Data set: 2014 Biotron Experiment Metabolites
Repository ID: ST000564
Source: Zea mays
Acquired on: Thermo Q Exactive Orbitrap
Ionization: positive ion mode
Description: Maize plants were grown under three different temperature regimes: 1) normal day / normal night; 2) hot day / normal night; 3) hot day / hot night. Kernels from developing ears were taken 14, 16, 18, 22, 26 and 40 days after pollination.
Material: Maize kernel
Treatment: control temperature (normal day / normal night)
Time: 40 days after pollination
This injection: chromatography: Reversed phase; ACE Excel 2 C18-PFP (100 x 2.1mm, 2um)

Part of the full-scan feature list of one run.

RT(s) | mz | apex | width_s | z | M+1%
972 | 83.0807 | 1.8e5 | 2 | - | -
973 | 83.0812 | 1.8e5 | 6 | - | -
974 | 143.0818 | 2.9e5 | 190 | - | -
974 | 90.5073 | 7.7e4 | 5 | - | -
975 | 83.0527 | 1.7e5 | 3 | - | -
975 | 420.7640 | 1.0e5 | 32 | - | -
976 | 337.2353 | 9.6e4 | 14 | 1 | 22
976 | 102.0344 | 5.7e5 | 14 | - | -
976 | 315.2529 | 3.8e5 | 12 | 1 | 21
976 | 654.3323 | 9.8e4 | 6 | 1 | 53
977 | 436.2375 | 7.6e4 | 51 | - | -
977 | 256.2634 | 8.5e5 | 6 | 1 | 17
977 | 430.3897 | 8.0e4 | 9 | - | -
977 | 83.0772 | 7.6e4 | 6 | - | -
978 | 637.3040 | 1.5e5 | 6 | 1 | 45
978 | 83.0528 | 2.3e5 | 3 | - | -
978 | 101.0605 | 1.0e5 | 5 | - | -
978 | 83.0712 | 9.3e4 | 3 | - | -
979 | 90.5073 | 7.5e4 | 4 | - | -
979 | 772.5845 | 3.5e5 | 158 | - | -
979 | 83.0812 | 1.9e5 | 4 | - | -
979 | 436.2267 | 8.3e4 | 49 | - | -
981 | 89.5072 | 3.5e5 | 8 | - | -
981 | 127.1121 | 1.6e5 | 6 | - | -
981 | 427.2459 | 1.1e5 | 7 | - | -
981 | 86.0971 | 8.4e4 | 10 | - | -
981 | 744.5541 | 1.1e5 | 47 | - | -
984 | 90.9774 | 9.0e5 | 131 | - | -
984 | 83.0408 | 1.8e5 | 4 | - | -
984 | 836.6150 | 1.4e5 | 43 | 1 | 51
984 | 807.5722 | 9.4e4 | 8 | - | -
984 | 767.5774 | 1.9e5 | 9 | 1 | 59
984 | 834.5987 | 1.1e5 | 13 | 1 | 50
984 | 795.5717 | 8.1e4 | 13 | - | -
985 | 780.5536 | 6.8e5 | 13 | - | -
985 | 783.5723 | 3.2e5 | 11 | - | -
985 | 832.5839 | 1.9e5 | 11 | 1 | 53
985 | 792.5902 | 1.4e5 | 8 | 1 | 52
985 | 281.2477 | 6.0e5 | 5 | 1 | 19
985 | 806.5664 | 1.8e5 | 11 | - | -
985 | 337.1672 | 9.7e4 | 7 | - | -
985 | 756.5528 | 9.6e4 | 6 | 1 | 42
985 | 83.0436 | 7.6e4 | 2 | - | -
985 | 810.6013 | 6.6e5 | 131 | - | -
985 | 83.0772 | 7.0e4 | 3 | - | -
986 | 782.5692 | 6.5e5 | 12 | - | -
986 | 766.5710 | 3.8e5 | 10 | - | -
986 | 781.5575 | 3.2e5 | 13 | - | -
986 | 794.5668 | 1.4e5 | 13 | - | -
986 | 452.2400 | 2.9e5 | 73 | - | -
986 | 263.2374 | 2.7e5 | 6 | 1 | 19
986 | 83.0530 | 1.9e5 | 5 | - | -
986 | 376.1932 | 1.9e5 | 6 | - | -
986 | 335.1671 | 7.9e4 | 6 | - | -
986 | 101.0606 | 7.3e4 | 7 | - | -
987 | 90.5073 | 8.2e4 | 5 | - | -
987 | 83.0810 | 1.9e5 | 9 | - | -
988 | 453.2432 | 8.1e4 | 74 | - | -
988 | 102.5359 | 7.5e4 | 5 | - | -
989 | 86.0971 | 7.9e4 | 4 | - | -
989 | 90.5073 | 7.4e4 | 2 | - | -
989 | 811.6038 | 3.2e5 | 126 | - | -
989 | 83.0694 | 1.9e5 | 7 | - | -
990 | 89.5073 | 3.1e5 | 2 | - | -
990 | 83.0404 | 1.4e5 | 7 | - | -
990 | 90.5073 | 8.0e4 | 5 | - | -
992 | 327.3259 | 9.3e4 | 54 | - | -
992 | 86.0971 | 6.9e4 | 4 | - | -
994 | 84.0450 | 1.4e5 | 11 | - | -
996 | 86.0971 | 7.3e4 | 3 | - | -
996 | 764.5650 | 2.2e5 | 16 | - | -
997 | 83.0530 | 2.2e5 | 5 | - | -
997 | 101.0606 | 1.1e5 | 5 | - | -
997 | 765.5679 | 1.1e5 | 12 | - | -
997 | 427.2461 | 7.0e4 | 6 | 1 | 30
997 | 743.5841 | 2.7e5 | 15 | - | -
997 | 442.4077 | 1.4e5 | 103 | - | -
998 | 86.0971 | 9.4e4 | 4 | - | -
999 | 742.5812 | 5.6e5 | 15 | - | -
999 | 84.0450 | 1.3e5 | 4 | - | -
999 | 724.5720 | 7.5e4 | 14 | - | -
999 | 132.0355 | 8.6e4 | 11 | - | -
1000 | 101.0990 | 9.0e4 | 3 | - | -
1000 | 101.0604 | 7.3e4 | 1 | - | -
1001 | 110.5222 | 4.9e5 | 44 | - | -
1001 | 83.0817 | 1.9e5 | 2 | - | -
1001 | 84.0451 | 1.3e5 | 2 | - | -
1001 | 83.0764 | 8.5e4 | 4 | - | -
1001 | 798.6008 | 8.8e4 | 62 | - | -
1002 | 83.0772 | 9.3e4 | 13 | - | -
1002 | 90.5074 | 8.3e4 | 9 | - | -
1002 | 745.5954 | 3.7e5 | 140 | - | -
1002 | 83.0524 | 2.5e5 | 2 | - | -
1002 | 83.0808 | 2.4e5 | 2 | - | -
1002 | 101.0981 | 1.0e5 | 2 | - | -
1003 | 89.5072 | 3.7e5 | 5 | - | -
1003 | 102.5360 | 7.2e4 | 8 | - | -
1003 | 744.5909 | 8.3e5 | 133 | - | -
1004 | 84.0450 | 1.4e5 | 3 | - | -
1004 | 790.6205 | 8.7e4 | 77 | - | -
1004 | 83.0451 | 8.8e4 | 3 | - | -
1004 | 102.0343 | 5.5e5 | 2 | - | -
1005 | 420.7638 | 1.1e5 | 21 | - | -
1005 | 84.0450 | 1.4e5 | 2 | - | -
1005 | 813.6203 | 1.7e5 | 58 | - | -
1005 | 98.9848 | 1.1e5 | 14 | - | -
1005 | 82.0273 | 1.1e5 | 29 | - | -
1005 | 83.0775 | 9.8e4 | 4 | - | -
1006 | 84.0580 | 4.3e5 | 53 | - | -
1006 | 112.0183 | 3.2e5 | 15 | - | -
1006 | 83.0811 | 2.6e5 | 1 | - | -
1006 | 101.0985 | 1.1e5 | 3 | - | -
1006 | 132.0354 | 7.2e4 | 6 | - | -
1006 | 83.0810 | 2.6e5 | 2 | - | -
1006 | 83.0404 | 1.8e5 | 2 | - | -
1006 | 815.6375 | 1.1e5 | 70 | - | -
1006 | 248.1702 | 9.3e4 | 32 | - | -
1007 | 89.5072 | 3.3e5 | 5 | - | -
1007 | 162.1027 | 7.1e4 | 31 | - | -
1007 | 102.0344 | 5.9e5 | 2 | - | -
1007 | 83.0412 | 2.8e5 | 2 | - | -
1007 | 83.0450 | 1.1e5 | 3 | - | -
1008 | 86.0971 | 8.8e4 | 3 | - | -
1008 | 84.0450 | 1.5e5 | 2 | - | -
1009 | 746.6008 | 1.7e5 | 115 | - | -
1009 | 814.6860 | 7.6e4 | 25 | - | -
1009 | 111.0670 | 7.3e4 | 119 | - | -
1009 | 773.5888 | 1.9e5 | 148 | - | -
1009 | 94.0657 | 1.5e5 | 106 | - | -
1009 | 179.0705 | 7.7e4 | 5 | - | -
1009 | 111.0921 | 5.7e5 | 95 | - | -
1010 | 772.6197 | 7.3e4 | 43 | - | -
1010 | 789.6184 | 3.5e5 | 119 | - | -
1010 | 734.5685 | 2.6e5 | 91 | - | -
1010 | 207.1244 | 1.1e5 | 126 | - | -
1010 | 86.0971 | 9.8e4 | 5 | - | -
1010 | 291.1954 | 9.8e4 | 4 | - | -
1010 | 84.0450 | 1.6e5 | 2 | - | -
1010 | 813.6846 | 1.3e5 | 112 | - | -
1011 | 102.0344 | 5.6e5 | 6 | - | -
1011 | 84.0580 | 5.2e5 | 15 | - | -
1011 | 89.5071 | 3.2e5 | 3 | - | -
1011 | 628.1941 | 9.4e4 | 4 | - | -
1011 | 141.1024 | 8.1e4 | 29 | - | -
1012 | 84.0450 | 1.7e5 | 1 | - | -
1012 | 102.0919 | 7.1e4 | 34 | - | -
1012 | 130.0978 | 9.4e4 | 29 | - | -
1012 | 771.6082 | 1.2e5 | 129 | - | -
1012 | 397.7239 | 1.0e5 | 11 | - | -
1012 | 128.1436 | 7.0e4 | 28 | - | -
1013 | 761.5872 | 8.6e5 | 111 | 1 | 29
1013 | 762.5048 | 6.0e5 | 14 | 1 | 46
1013 | 83.0528 | 2.7e5 | 7 | - | -
1013 | 95.0610 | 2.2e5 | 13 | - | -
1013 | 103.0757 | 9.2e4 | 22 | - | -
1013 | 153.1137 | 7.8e4 | 6 | - | -
1013 | 212.1186 | 2.9e5 | 113 | - | -
1013 | 84.0450 | 1.7e5 | 4 | - | -
1013 | 818.6392 | 8.4e4 | 21 | - | -
1013 | 152.1185 | 7.5e4 | 30 | - | -
1013 | 140.1072 | 7.0e4 | 25 | - | -
1013 | 815.6973 | 6.9e4 | 132 | - | -
1014 | 89.5071 | 3.1e5 | 3 | - | -
1014 | 83.0533 | 2.3e5 | 3 | - | -
1014 | 83.0450 | 1.4e5 | 7 | - | -
1014 | 90.5073 | 7.1e4 | 6 | - | -
1014 | 83.0771 | 1.3e5 | 3 | - | -
1015 | 146.9804 | 9.2e5 | 36 | - | -
1015 | 101.0612 | 1.1e5 | 5 | - | -
1015 | 102.0344 | 5.3e5 | 2 | - | -
1015 | 101.0454 | 1.3e5 | 12 | - | -
1015 | 101.0987 | 1.5e5 | 5 | - | -
1015 | 784.4886 | 7.8e4 | 13 | 1 | 58
1016 | 164.1185 | 8.7e4 | 33 | - | -
1016 | 801.6193 | 8.1e4 | 77 | - | -
1016 | 132.0354 | 7.5e4 | 4 | - | -
1016 | 130.5336 | 2.8e5 | 30 | - | -
1016 | 145.9858 | 9.8e4 | 20 | - | -
1016 | 104.1076 | 6.3e5 | 30 | 1 | 7
1017 | 102.0343 | 5.8e5 | 2 | - | -
1017 | 72.0816 | 1.7e5 | 22 | - | -
1017 | 100.1128 | 1.0e5 | 29 | - | -
1017 | 102.0686 | 2.4e5 | 23 | - | -
1017 | 86.0971 | 7.7e4 | 2 | - | -
1017 | 106.0461 | 6.6e5 | 22 | - | -
1017 | 123.0920 | 3.4e5 | 117 | - | -
1017 | 83.0693 | 3.3e5 | 16 | - | -
1017 | 489.3605 | 3.2e5 | 8 | 1 | 30
1017 | 132.0035 | 3.1e5 | 23 | - | -
1017 | 102.0667 | 3.1e5 | 22 | - | -
1017 | 83.0416 | 3.1e5 | 3 | - | -
1017 | 115.0870 | 2.0e5 | 32 | - | -
1017 | 144.1134 | 1.5e5 | 28 | - | -
1017 | 151.1233 | 6.9e4 | 28 | - | -
1018 | 511.3422 | 2.5e5 | 7 | 1 | 33
1018 | 74.0972 | 2.6e5 | 24 | - | -
1018 | 735.5744 | 1.2e5 | 71 | - | -
1019 | 122.5475 | 4.1e5 | 44 | - | -
1019 | 125.1077 | 9.7e4 | 29 | - | -
1019 | 165.1138 | 4.6e5 | 33 | - | -
1019 | 83.0808 | 3.2e5 | 7 | - | -
1019 | 126.1030 | 1.6e5 | 32 | - | -
1019 | 547.4135 | 1.0e5 | 8 | - | -
1019 | 98.9847 | 1.0e5 | 3 | - | -
1019 | 101.0443 | 1.5e5 | 7 | - | -
1019 | 112.1126 | 1.1e5 | 33 | - | -
1019 | 224.0119 | 1.1e5 | 28 | - | -
1019 | 132.0355 | 7.6e4 | 2 | - | -
1020 | 770.6073 | 2.6e5 | 140 | - | -
1020 | 83.0818 | 2.1e5 | 4 | - | -
1020 | 83.0453 | 1.3e5 | 9 | - | -
1020 | 129.1025 | 1.0e5 | 33 | - | -
1020 | 421.2657 | 7.4e4 | 3 | - | -
1020 | 247.1666 | 6.7e5 | 94 | - | -
1020 | 102.0344 | 5.4e5 | 1 | - | -
1020 | 110.0718 | 4.1e5 | 148 | - | -
1020 | 812.6144 | 3.7e5 | 70 | - | -
1020 | 844.6536 | 3.0e5 | 20 | 1 | 63
1020 | 89.5072 | 3.0e5 | 5 | - | -
1020 | 800.6182 | 1.7e5 | 115 | - | -
1020 | 101.0688 | 1.7e5 | 16 | - | -
1020 | 83.0774 | 1.2e5 | 7 | - | -
1020 | 139.0980 | 9.4e4 | 31 | - | -
1020 | 86.0971 | 8.3e4 | 2 | - | -
1020 | 83.0810 | 3.0e5 | 3 | - | -
1021 | 119.0819 | 1.6e5 | 23 | - | -
1021 | 83.0530 | 1.4e5 | 5 | - | -
1021 | 127.0869 | 1.4e5 | 34 | - | -
1021 | 123.0557 | 8.8e5 | 3 | - | -
1021 | 72.0452 | 5.3e5 | 4 | - | -
1021 | 154.0976 | 2.8e5 | 4 | - | -
1021 | 169.0846 | 2.7e5 | 2 | - | -
1021 | 139.0742 | 2.6e5 | 2 | - | -
1021 | 86.0607 | 2.2e5 | 4 | - | -
1021 | 165.0773 | 2.2e5 | 4 | - | -
1021 | 147.0668 | 1.7e5 | 6 | - | -
1021 | 167.1051 | 1.5e5 | 2 | - | -
1021 | 76.0401 | 1.1e5 | 3 | - | -
1021 | 72.0691 | 1.1e5 | 4 | - | -
1021 | 102.0555 | 1.1e5 | 41 | - | -
1021 | 141.0792 | 1.1e5 | 5 | - | -
1021 | 177.1134 | 1.1e5 | 3 | - | -
1021 | 75.0561 | 1.0e5 | 2 | - | -
1021 | 90.0557 | 9.9e4 | 3 | - | -
1021 | 164.0821 | 8.2e4 | 3 | - | -
1021 | 156.0769 | 7.7e4 | 3 | - | -
1021 | 87.0560 | 7.2e4 | 4 | - | -
1022 | 148.0870 | 9.8e5 | 5 | - | -
1022 | 84.0451 | 4.2e5 | 4 | - | -
1022 | 74.0609 | 4.1e5 | 4 | - | -
1022 | 200.0931 | 3.6e5 | 4 | - | -
1022 | 160.0745 | 3.5e5 | 5 | - | -
1022 | 114.0685 | 2.2e5 | 2 | - | -
1022 | 80.0503 | 2.0e5 | 4 | - | -
1022 | 136.0744 | 1.7e5 | 3 | - | -
1022 | 233.1270 | 1.3e5 | 3 | - | -
1022 | 188.0932 | 1.2e5 | 5 | - | -
1022 | 141.0660 | 2.4e5 | 3 | - | -
1022 | 181.1085 | 2.3e5 | 4 | - | -
1022 | 129.0663 | 1.3e5 | 3 | - | -
1022 | 150.1029 | 1.3e5 | 29 | - | -
1022 | 85.0530 | 1.1e5 | 4 | - | -
1022 | 71.0612 | 8.5e4 | 3 | - | -
1022 | 112.0874 | 7.9e4 | 18 | - | -
1022 | 118.0504 | 9.3e4 | 4 | - | -
1022 | 135.0668 | 8.5e4 | 2 | - | -
1023 | 136.0869 | 9.1e5 | 8 | - | -
1023 | 152.0820 | 5.3e5 | 4 | - | -
1023 | 109.0640 | 4.7e5 | 5 | 1 | 4
1023 | 191.0927 | 2.9e5 | 5 | - | -
1023 | 214.1088 | 8.3e4 | 5 | - | -
1023 | 187.0979 | 7.0e4 | 3 | - | -
1023 | 165.0898 | 6.7e5 | 4 | 1 | 7
1023 | 215.1168 | 4.1e5 | 6 | - | -
1023 | 136.0509 | 4.0e5 | 4 | 1 | 5
1023 | 189.1137 | 4.0e5 | 5 | 1 | 11
1023 | 194.1165 | 3.9e5 | 4 | - | -
1023 | 115.0506 | 2.6e5 | 6 | - | -
1023 | 225.0981 | 1.5e5 | 5 | - | -
1023 | 112.0511 | 1.2e5 | 10 | - | -
1023 | 119.0608 | 7.1e4 | 3 | - | -
1023 | 220.1195 | 8.5e5 | 6 | 1 | 12
1023 | 109.0657 | 3.2e5 | 5 | - | -
1023 | 150.0903 | 2.2e5 | 5 | - | -
1023 | 166.0850 | 1.9e5 | 5 | - | -
1023 | 164.1057 | 1.8e5 | 4 | 1 | 6
1023 | 175.0877 | 1.7e5 | 5 | - | -
1023 | 161.0948 | 1.7e5 | 5 | - | -
1023 | 150.0982 | 1.2e5 | 6 | - | -
1023 | 81.0580 | 9.1e4 | 4 | - | -
1023 | 152.0777 | 8.0e4 | 3 | - | -
1024 | 100.0592 | 9.0e5 | 5 | - | -
1024 | 122.0842 | 8.4e4 | 7 | - | -
1024 | 151.1107 | 8.0e4 | 4 | - | -
1024 | 138.1028 | 3.1e5 | 10 | - | -
1024 | 82.0425 | 1.7e5 | 4 | - | -
1024 | 99.0296 | 8.3e4 | 5 | - | -
1024 | 203.1060 | 7.9e4 | 7 | - | -
1025 | 110.0718 | 6.1e5 | 3 | - | -
1025 | 79.0299 | 3.5e5 | 3 | - | -
1025 | 137.0949 | 1.7e5 | 11 | - | -
1025 | 199.0855 | 1.2e5 | 6 | - | -
1025 | 135.0751 | 1.7e5 | 2 | - | -
1025 | 152.0820 | 4.6e5 | 5 | - | -
1025 | 93.0454 | 3.4e5 | 3 | - | -
1025 | 123.0432 | 1.6e5 | 2 | - | -
1025 | 154.0869 | 9.8e4 | 7 | - | -
1025 | 135.1168 | 8.6e4 | 4 | - | -
1025 | 108.0455 | 7.5e4 | 2 | - | -
1025 | 84.0688 | 7.2e4 | 5 | - | -
1026 | 243.1355 | 6.3e5 | 7 | 1 | 12
1026 | 137.0824 | 5.0e5 | 11 | - | -
1026 | 153.1276 | 3.2e5 | 11 | - | -
1026 | 162.0900 | 2.5e5 | 9 | - | -
1026 | 122.0480 | 1.8e5 | 7 | - | -
1026 | 82.0426 | 1.7e5 | 1 | - | -
1026 | 106.0406 | 1.5e5 | 9 | - | -
1026 | 248.1142 | 1.3e5 | 5 | - | -
1026 | 121.0765 | 8.6e4 | 4 | - | -
1026 | 149.0340 | 8.5e4 | 2 | - | -
1026 | 127.0700 | 2.5e5 | 8 | - | -
1026 | 85.0767 | 1.0e5 | 7 | - | -
1026 | 113.0605 | 1.3e5 | 9 | - | -
1026 | 190.1086 | 8.1e5 | 7 | 1 | 11
1026 | 177.1033 | 6.3e5 | 7 | 1 | 8
1026 | 168.0904 | 1.9e5 | 6 | - | -
1026 | 108.0988 | 1.6e5 | 2 | - | -
1026 | 81.0650 | 1.3e5 | 2 | - | -
1026 | 166.0612 | 1.2e5 | 10 | - | -
1026 | 134.0609 | 7.6e4 | 6 | - | -
1027 | 180.0903 | 2.0e5 | 9 | - | -
1027 | 173.0824 | 1.7e5 | 14 | - | -
1027 | 81.0375 | 1.2e5 | 6 | - | -
1027 | 135.1166 | 8.0e4 | 3 | - | -
1027 | 82.0433 | 9.9e4 | 1 | - | -
1028 | 113.0966 | 1.8e5 | 9 | - | -
1028 | 123.1084 | 9.0e4 | 5 | - | -
1028 | 125.0824 | 5.5e5 | 2 | - | -
1028 | 135.0375 | 2.3e5 | 5 | - | -
1028 | 95.0862 | 1.8e5 | 9 | - | -
1028 | 166.1089 | 1.7e5 | 8 | - | -
1028 | 176.0443 | 1.6e5 | 5 | - | -
1028 | 149.0343 | 1.1e5 | 4 | - | -
1028 | 95.0502 | 1.0e5 | 4 | - | -
1028 | 104.0375 | 9.8e4 | 5 | - | -
1028 | 200.1058 | 6.9e4 | 2 | - | -
1028 | 135.0625 | 2.0e5 | 4 | - | -
1028 | 135.0967 | 1.7e5 | 4 | - | -
1028 | 97.0641 | 1.2e5 | 13 | - | -
1028 | 149.0626 | 9.4e4 | 5 | - | -
1028 | 126.0426 | 8.7e4 | 6 | - | -
1028 | 152.1059 | 7.9e4 | 5 | - | -
1029 | 123.0511 | 1.1e5 | 5 | - | -
1029 | 207.0877 | 9.1e4 | 7 | - | -
1029 | 218.1164 | 8.5e4 | 8 | - | -
1029 | 123.0434 | 3.0e5 | 3 | - | -
1029 | 100.0637 | 1.2e5 | 2 | - | -
1029 | 176.0995 | 1.8e5 | 10 | - | -
1029 | 120.0687 | 1.0e5 | 13 | - | -
1029 | 123.0498 | 9.3e4 | 5 | - | -
1030 | 150.0664 | 5.1e5 | 8 | - | -
1030 | 125.0825 | 4.6e5 | 3 | - | -
1030 | 123.1147 | 1.9e5 | 3 | - | -
1030 | 118.0529 | 2.1e5 | 5 | - | -
1030 | 127.1121 | 1.1e5 | 11 | - | -
1031 | 123.1165 | 2.2e5 | 2 | - | -
1031 | 135.1125 | 1.3e5 | 7 | - | -
1031 | 123.1085 | 9.4e4 | 4 | - | -
1031 | 176.0455 | 8.1e4 | 3 | - | -
1031 | 123.0434 | 2.7e5 | 5 | - | -
1031 | 121.0532 | 6.8e4 | 5 | - | -
1032 | 135.1219 | 2.8e5 | 3 | - | -
1032 | 148.0743 | 1.8e5 | 14 | - | -
1032 | 153.0774 | 7.4e4 | 7 | - | -
1033 | 135.1203 | 3.0e5 | 6 | - | -
1033 | 94.0778 | 1.2e5 | 3 | - | -
1033 | 135.0375 | 3.5e5 | 6 | - | -
1033 | 161.0281 | 1.5e5 | 9 | - | -
1034 | 95.0502 | 1.9e5 | 4 | - | -
1034 | 149.0340 | 1.7e5 | 10 | - | -
1034 | 121.0532 | 8.9e4 | 3 | - | -
1034 | 108.0562 | 5.8e5 | 3 | - | -
1034 | 85.0529 | 8.1e4 | 7 | - | -
1034 | 144.0657 | 7.7e4 | 12 | - | -
1034 | 96.0562 | 7.5e4 | 3 | - | -
1035 | 118.0530 | 3.4e5 | 5 | - | -
1035 | 125.0825 | 1.3e5 | 6 | - | -
1035 | 123.1086 | 7.2e4 | 4 | - | -
1036 | 108.0562 | 5.7e5 | 6 | - | -
1036 | 135.0963 | 3.5e5 | 3 | - | -
1036 | 149.1019 | 1.8e5 | 3 | - | -
1036 | 163.0889 | 1.3e5 | 17 | - | -
1037 | 104.0375 | 2.5e5 | 6 | 1 | 5
1038 | 135.0623 | 3.1e5 | 8 | - | -
1038 | 135.1142 | 9.9e4 | 3 | - | -
1038 | 149.0627 | 1.4e5 | 6 | - | -
1038 | 161.0601 | 1.2e5 | 8 | - | -
1039 | 121.0532 | 1.2e5 | 6 | - | -
1039 | 157.0497 | 7.5e4 | 10 | - | -
1039 | 149.1299 | 1.6e5 | 14 | - | -
